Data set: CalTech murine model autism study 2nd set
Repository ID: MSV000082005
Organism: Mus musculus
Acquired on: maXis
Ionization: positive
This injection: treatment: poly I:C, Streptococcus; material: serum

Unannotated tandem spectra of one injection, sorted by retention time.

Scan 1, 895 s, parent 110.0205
- large, above 33% of base peak: 87.005, 96.010
- medium, 8-33%: 99.014, 98.014, 110.021, 105.015
- small, below 8%: 78.000, 86.007, 95.012, 108.018, 99.947, 107.020, 97.007

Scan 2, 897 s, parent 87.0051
- large, above 33% of base peak: 87.005
- small, below 8%: 77.999, 77.002, 76.933, 81.999, 84.962

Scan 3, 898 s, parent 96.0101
- large, above 33% of base peak: 87.005, 96.011
- small, below 8%: 78.000, 86.006, 77.001, 81.939, 85.009, 90.948

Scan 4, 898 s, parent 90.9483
- large, above 33% of base peak: 87.005
- medium, 8-33%: 78.000, 80.019
- small, below 8%: 90.950

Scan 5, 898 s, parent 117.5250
- large, above 33% of base peak: 74.938, 115.965, 113.966, 90.948, 92.949, 94.013, 97.971, 89.969, 101.944, 102.007, 116.023, 87.004, 102.020, 111.969

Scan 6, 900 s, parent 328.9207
- large, above 33% of base peak: 282.886
- medium, 8-33%: 264.872, 280.883, 281.890, 226.894, 208.887, 143.862
- small, below 8%: 284.887, 180.890, 225.887, 215.894, 190.872, 246.861, 283.883

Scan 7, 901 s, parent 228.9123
- large, above 33% of base peak: 186.956, 204.967, 181.951
- medium, 8-33%: 163.942, 118.946, 136.950, 135.944, 159.970, 145.934
- small, below 8%: 128.951, 114.971, 97.970, 205.968, 142.970

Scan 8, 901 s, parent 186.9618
- large, above 33% of base peak: 163.940, 181.954
- medium, 8-33%: 128.952, 114.972, 90.949, 135.948, 118.943, 146.962, 136.955, 153.956, 145.931, 117.979, 159.970, 115.974
